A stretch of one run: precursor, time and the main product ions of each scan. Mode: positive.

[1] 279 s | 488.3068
87.041 9
87.083 6
89.061 16
103.075 100
104.081 13
109.075 8
117.091 34
133.086 31
140.093 6
145.125 6
147.101 42
158.097 7
161.119 31
161.192 6
165.098 6
177.112 21
181.108 6
190.127 7
191.130 14
194.124 6
197.136 7
223.153 7
267.175 8
275.159 7
297.203 7
433.246 6
472.574 8
477.275 8

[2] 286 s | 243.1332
134.939 68
137.085 79
150.093 14
151.112 59
160.006 79
160.957 74
161.962 46
162.100 48
169.016 56
194.966 90
213.930 25
214.112 80
222.009 70
225.155 100
233.187 21
234.258 35
236.032 40
240.075 41
243.130 60

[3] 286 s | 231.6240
114.069 69
182.936 25
184.047 72
213.092 81
229.999 56
230.070 79
230.120 100

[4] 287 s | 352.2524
118.083 12
184.069 9
206.885 13
224.029 10
225.117 14
229.200 13
245.136 13
247.830 4
252.154 12
263.107 10
269.094 12
293.130 15
298.016 2
298.053 2
299.900 9
304.882 9
309.163 12
311.898 8
312.376 13
323.189 7
331.920 9
334.238 5
335.224 7
352.250 100

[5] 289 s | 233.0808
139.074 65
151.076 100
167.038 91
193.087 90
207.013 25
220.126 78
225.127 48

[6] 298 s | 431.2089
86.045 43
133.066 55
133.087 30
143.015 30
147.105 29
177.119 43
203.129 27
205.018 28
209.086 39
258.159 26
283.180 38
295.152 32
297.127 39
303.232 35
307.151 30
316.121 28
317.749 29
329.173 44
368.719 40
371.383 50
373.206 24
390.121 22
406.819 27
413.234 29
413.374 28
415.281 22
428.746 100
429.272 51

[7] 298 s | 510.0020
87.041 18
89.062 23
96.055 16
98.103 20
117.091 23
124.083 16
181.080 18
199.060 15
249.112 18
312.180 19
323.129 21
395.814 17
419.265 17
436.430 28
460.824 18
468.346 18
472.061 20
472.384 15
472.478 15
473.892 16
489.478 20
498.495 25
499.500 17
500.487 20
503.692 16
507.322 22
507.500 100
508.003 29

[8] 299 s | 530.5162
83.045 62
107.082 59
109.097 56
117.091 80
147.099 100
184.121 55
191.076 57
271.150 49
305.131 56
324.130 51
332.147 51
340.985 56
353.829 53
450.697 59
461.017 53
462.028 75
463.248 59
466.281 54
494.989 50
498.983 58
505.721 48
507.494 48
507.998 91
510.489 51
519.003 49
528.302 55
528.794 54
528.839 49

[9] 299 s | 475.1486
89.062 55
103.076 56
123.081 48
133.083 55
143.071 59
150.041 53
174.076 45
207.082 46
235.085 55
235.156 48
239.137 44
251.094 100
254.083 50
291.197 45
327.158 51
332.905 58
335.360 51
343.173 52
343.213 49
360.066 44
365.260 62
451.252 64
452.886 47
459.268 95
460.140 53
461.146 44
466.130 67
473.308 73

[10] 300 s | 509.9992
117.095 40
152.110 20
164.069 24
177.113 23
191.131 16
219.140 19
227.065 17
232.119 21
251.127 30
255.104 18
286.053 18
339.178 17
341.168 23
345.203 19
375.247 16
393.212 19
398.254 18
404.492 27
432.478 20
477.314 18
481.228 22
498.497 60
498.996 19
506.809 19
507.294 46
507.323 45
507.508 100
508.033 25

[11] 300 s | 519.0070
81.072 29
93.076 24
103.073 36
117.096 26
147.097 26
196.135 29
231.108 23
231.913 28
233.075 23
257.150 21
267.179 23
273.085 21
299.071 25
320.917 23
339.146 32
392.926 23
417.239 28
433.946 33
473.160 24
477.270 24
489.494 23
498.492 96
501.930 26
507.501 100
507.987 43
510.003 40
516.516 36
517.283 80

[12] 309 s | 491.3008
89.061 6
103.077 11
108.016 6
118.091 6
131.105 7
133.086 11
136.084 7
147.106 9
161.120 6
177.114 10
211.100 6
221.138 12
231.143 7
233.111 6
247.224 6
253.155 6
260.166 9
289.184 8
293.074 6
396.949 6
407.246 6
437.214 6
446.128 6
452.954 7
488.297 13
489.293 10
489.792 17
491.299 100

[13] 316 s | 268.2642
109.102 6
153.132 9
158.059 10
161.082 7
169.054 10
177.073 6
202.104 8
205.139 11
233.155 6
249.135 5
250.218 10
251.077 6
268.263 100

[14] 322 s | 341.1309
107.079 9
171.109 7
172.943 38
183.105 7
190.956 36
207.099 4
208.960 11
208.984 7
210.885 3
210.917 2
210.955 7
228.108 9
240.229 7
244.162 6
280.272 6
285.236 3
289.125 3
305.125 4
307.114 6
323.122 9
324.123 3
325.096 5
326.306 7
326.873 7
332.168 10
339.249 6
339.288 9
341.131 100

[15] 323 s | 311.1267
105.032 10
105.074 10
113.134 10
133.016 10
142.933 7
169.089 8
179.144 9
183.009 7
203.129 8
231.130 8
251.070 11
262.218 5
293.206 9
311.125 100

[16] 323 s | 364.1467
85.100 21
99.044 19
177.092 15
190.953 74
194.954 19
208.964 38
211.109 28
214.981 16
218.168 23
247.083 20
250.987 19
258.839 17
306.103 14
309.189 26
317.026 22
323.112 16
326.288 20
341.133 100
343.136 25
344.126 15
344.316 38
344.881 18
345.136 23
348.272 21
359.156 51
360.140 17
361.178 19
362.323 17

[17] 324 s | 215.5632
105.034 100
106.034 6
174.970 7
179.001 19
186.053 2
195.049 7
196.971 7
197.007 17
197.228 9
198.003 9
204.020 2
204.060 8
206.122 11
207.062 11

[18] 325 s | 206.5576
105.033 100
105.939 5
106.035 14
160.986 22
179.001 16
179.011 15
186.030 9
187.994 9
195.046 58
196.039 17
197.012 53
204.051 26

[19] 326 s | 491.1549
87.079 25
89.060 31
103.076 100
117.093 99
131.071 20
133.086 28
142.098 16
149.119 16
161.116 17
177.113 26
187.115 13
191.126 32
192.091 14
242.811 15
253.165 15
257.138 15
304.668 15
311.201 17
312.181 17
331.304 15
334.096 36
358.692 14
405.232 16
447.274 16
461.263 19
465.280 16
475.099 16
489.296 82

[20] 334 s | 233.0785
134.106 13
187.345 6
221.008 11
233.077 100

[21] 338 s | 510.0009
103.077 48
117.096 42
133.085 85
147.106 70
158.096 41
159.099 44
169.116 42
177.111 100
179.140 47
183.101 50
202.121 42
218.118 53
224.131 41
231.135 40
245.871 45
257.250 46
258.972 43
278.832 60
320.155 44
335.200 40
347.897 46
349.164 42
355.831 40
475.278 50
498.991 45
507.318 63
507.505 92
508.369 47

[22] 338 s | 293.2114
96.088 16
141.102 18
142.095 17
149.133 12
151.108 12
151.188 3
235.056 26
239.070 17
239.174 17
247.030 17
255.158 26
259.166 18
264.163 21
275.247 10
277.236 25
282.168 20
283.084 21
289.951 17
291.146 21
291.184 9
293.208 100

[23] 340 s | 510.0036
131.105 17
157.120 14
171.043 22
175.098 14
181.121 14
184.073 27
204.093 20
212.916 14
219.123 14
235.193 13
239.142 15
245.159 25
247.151 18
281.191 15
285.900 14
299.962 24
323.175 16
369.769 18
373.233 18
413.908 15
415.213 19
495.232 17
498.497 88
499.113 15
507.166 15
507.274 17
507.506 100
508.003 50

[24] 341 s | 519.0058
89.064 8
103.079 8
104.106 32
117.088 15
119.031 7
119.086 6
125.099 9
147.086 8
151.070 7
179.115 10
184.075 100
258.108 6
299.936 7
301.145 7
337.274 6
347.935 10
393.266 7
452.935 8
452.967 9
454.932 10
498.493 29
502.328 13
507.496 17
508.022 8
516.547 7
517.315 14
517.386 57
517.487 6

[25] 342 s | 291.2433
109.105 24
135.116 28
141.093 33
147.114 18
149.129 19
155.118 23
167.063 25
175.149 27
177.917 34
205.947 19
205.991 24
217.187 25
231.214 19
232.206 29
250.994 17
266.950 22
282.859 19
291.245 100

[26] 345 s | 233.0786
198.993 16
225.864 28
233.076 100

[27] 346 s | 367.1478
113.133 6
177.167 10
189.160 6
199.151 9
203.146 6
223.136 7
225.147 7
225.180 6
241.146 23
243.164 35
261.176 14
262.178 5
265.089 6
277.168 8
279.181 12
287.186 69
288.188 7
305.198 37
344.892 7
347.007 6
347.177 8
349.134 29
350.114 7
355.232 6
365.130 24
365.202 5
365.237 38
367.149 100

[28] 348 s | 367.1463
97.065 8
98.974 6
218.116 7
223.139 9
228.064 7
241.147 8
243.167 24
259.163 18
261.172 34
267.158 10
269.179 24
278.170 7
279.190 8
281.135 6
284.208 6
285.175 8
287.191 63
288.197 13
293.208 6
301.108 6
305.199 60
325.156 6
349.133 14
349.297 6
365.136 13
365.193 9
365.259 7
367.147 100

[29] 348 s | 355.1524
142.941 15
219.858 3
245.238 6
249.060 3
275.190 7
281.177 4
287.081 3
308.903 3
319.128 2
332.207 2
338.179 5
338.235 1
338.869 5
355.151 100

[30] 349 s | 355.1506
141.096 67
149.062 63
193.194 51
223.185 32
253.291 40
258.135 91
297.178 57
313.199 44
317.192 39
318.892 53
331.226 70
335.184 74
335.268 100
339.912 50
353.176 44
353.218 14
353.298 20

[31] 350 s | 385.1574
98.976 9
174.093 10
192.095 11
195.095 8
211.100 6
224.882 8
225.148 13
243.158 11
251.123 10
257.203 7
259.084 8
259.154 17
261.178 12
263.077 9
267.835 8
269.187 8
269.254 7
271.181 7
275.079 7
277.169 6
279.182 11
287.190 31
315.292 8
367.146 100
368.139 36
369.150 9
370.146 12
385.156 72

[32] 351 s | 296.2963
81.070 19
137.053 17
141.090 17
145.102 10
167.142 21
242.033 13
250.109 16
278.257 23
279.232 10
280.898 11
290.887 13
294.210 13
296.294 100

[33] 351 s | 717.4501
101.099 7
103.073 8
129.089 7
133.105 8
145.107 6
147.103 6
167.106 9
195.119 5
313.112 5
319.117 5
323.212 7
381.222 5
397.277 6
416.782 6
419.729 6
527.337 6
550.318 5
559.280 9
579.284 6
603.007 6
655.714 7
675.051 6
714.433 7
714.982 11
715.400 11
715.455 15
715.895 5
717.447 100

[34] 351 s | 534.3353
101.056 10
103.075 10
151.033 12
165.068 10
200.988 11
216.131 14
237.161 10
252.129 13
263.881 12
269.192 11
291.197 11
350.983 9
351.818 10
366.972 14
371.241 15
417.818 11
419.267 10
420.858 12
430.314 11
441.151 10
459.349 9
461.296 10
488.809 13
507.281 10
532.267 13
532.327 12
532.368 11
534.338 100

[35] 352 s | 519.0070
103.073 46
117.089 33
149.099 33
235.246 21
239.078 19
241.135 28
250.092 17
275.206 30
355.194 19
370.680 20
386.474 20
395.480 44
407.186 19
457.325 18
458.760 18
471.369 19
490.460 22
498.489 64
500.218 24
504.108 33
507.505 100
507.991 24
508.035 24
508.495 18
516.370 50
517.285 18
517.314 17
519.006 20

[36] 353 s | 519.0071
129.092 15
131.008 15
131.102 17
234.078 16
263.087 16
274.155 17
283.173 21
284.846 15
317.952 16
329.969 17
347.151 15
392.837 21
402.262 16
415.132 16
420.507 27
443.995 16
451.502 18
459.246 28
497.926 18
498.490 57
504.812 17
505.147 24
507.497 100
516.388 19
516.480 26
516.514 16
517.313 41
517.385 30

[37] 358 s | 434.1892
109.100 29
139.117 31
187.069 33
203.094 21
223.143 20
225.149 24
233.108 19
259.148 23
261.167 24
298.166 31
300.181 29
309.189 23
313.204 35
331.210 19
350.248 19
358.825 28
363.018 19
374.197 22
393.156 42
399.174 19
399.295 30
399.970 22
403.211 28
411.176 100
412.167 22
413.160 47
414.251 19
429.202 56

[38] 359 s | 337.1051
110.100 17
125.022 21
125.056 17
234.118 4
237.906 22
239.167 14
245.063 15
284.851 19
300.894 10
312.872 22
321.203 15
321.228 10
323.236 11
335.203 15
337.103 100

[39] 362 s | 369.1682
135.115 6
142.939 5
160.950 2
175.151 4
181.135 1
183.066 5
215.186 6
231.060 10
264.264 6
304.175 2
305.089 4
321.119 5
331.123 9
335.066 7
338.652 1
351.227 4
367.140 26
369.167 100

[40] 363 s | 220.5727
90.981 8
105.034 100
133.102 14
160.994 16
161.095 8
161.999 11
179.003 25
197.015 39
207.056 9
209.062 49
210.066 11
215.020 78
218.073 27

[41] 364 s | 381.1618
180.143 28
225.153 54
233.080 28
243.168 13
259.083 24
261.170 47
277.169 30
278.163 6
279.906 19
280.182 26
283.191 56
291.117 35
293.141 14
301.211 60
307.143 24
319.227 27
329.101 10
336.725 11
345.256 14
347.004 20
347.206 22
349.109 19
363.147 28
363.885 21
365.165 29
381.164 100

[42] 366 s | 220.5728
105.033 100
106.035 35
160.987 5
163.077 17
168.015 7
179.008 8
197.012 45
198.020 7
200.062 10
201.166 9
209.064 33
215.020 47
217.019 6

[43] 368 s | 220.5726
105.033 100
130.998 13
148.081 14
160.992 37
163.076 27
181.853 3
199.928 5
200.063 9
204.114 8
211.204 12
212.212 12
213.996 10
215.024 31
216.034 12
219.037 5

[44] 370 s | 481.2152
99.988 2
119.082 3
153.123 2
225.148 2
226.155 2
233.067 3
241.144 2
243.162 8
259.164 3
261.171 13
262.173 3
269.181 4
287.191 11
288.187 3
305.200 2
305.267 2
311.059 2
313.025 2
313.205 3
331.213 15
332.212 2
357.227 3
375.201 3
375.243 8
401.254 12
419.268 18
420.264 2
481.214 100

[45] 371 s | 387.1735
95.092 7
124.048 7
172.942 15
178.009 5
190.954 56
197.230 9
201.042 8
208.966 10
217.075 7
231.984 7
232.141 7
263.077 6
271.342 10
317.087 8
327.140 6
333.131 6
334.126 9
351.148 25
352.153 7
355.697 9
368.134 7
369.164 100
370.159 16
370.318 6
371.152 5
381.025 6
385.282 12
387.168 74

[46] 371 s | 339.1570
142.935 7
144.930 9
249.145 8
274.846 18
278.133 7
295.083 8
311.190 5
315.941 7
328.175 8
337.104 37
337.209 14
337.255 6
337.329 6
339.160 100

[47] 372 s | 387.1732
136.921 20
154.936 12
179.149 7
190.955 22
203.024 5
219.017 6
227.064 6
245.067 8
263.874 4
287.174 5
289.204 8
314.840 7
317.169 6
317.858 11
333.147 7
351.159 12
351.360 5
351.854 6
352.150 22
369.162 100
369.424 8
370.168 19
371.173 10
376.169 10
380.391 7
385.215 4
385.281 18
387.175 70

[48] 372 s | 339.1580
142.934 25
149.099 13
152.115 15
206.106 15
210.939 31
263.075 13
263.243 20
275.264 14
295.308 20
320.142 13
321.049 31
337.120 20
339.157 100

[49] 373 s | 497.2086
86.104 9
177.112 7
190.989 12
205.103 9
210.963 8
221.107 7
221.142 7
223.151 6
236.938 9
239.100 11
257.105 19
272.961 9
275.117 37
287.062 7
290.962 8
293.128 26
293.179 8
303.123 6
305.075 13
306.150 7
323.083 30
329.015 7
341.089 7
362.832 9
385.080 15
403.099 10
481.215 9
497.207 100

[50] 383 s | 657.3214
117.087 5
159.116 4
233.067 11
251.079 5
253.093 7
255.032 5
258.163 4
303.117 5
306.857 5
315.290 4
331.217 6
341.894 5
351.195 4
357.139 5
401.265 8
435.316 4
445.280 7
465.009 5
533.345 6
534.336 4
561.394 82
562.404 18
563.427 4
577.366 13
578.372 8
590.139 5
619.951 5
657.321 100

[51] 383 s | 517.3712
95.070 16
115.027 12
127.153 12
143.107 10
217.111 10
233.069 10
262.102 11
273.108 11
279.234 9
279.954 10
303.918 13
319.156 10
344.189 12
371.245 11
387.256 11
391.852 11
396.198 9
468.674 11
477.101 10
480.492 11
495.763 13
498.494 24
498.999 13
507.495 37
508.486 10
515.159 11
515.364 61
517.371 100

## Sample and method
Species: Homo sapiens
Instrument: maXis
Study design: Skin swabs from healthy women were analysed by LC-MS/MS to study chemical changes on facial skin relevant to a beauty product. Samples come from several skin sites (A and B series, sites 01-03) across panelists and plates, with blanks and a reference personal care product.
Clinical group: healthy
Method: C18 reverse phase, ESI positive, maXis
Material: facial skin swab
Extract: ethanol-water 1:1
Title: Shiseido skin samples
Accession: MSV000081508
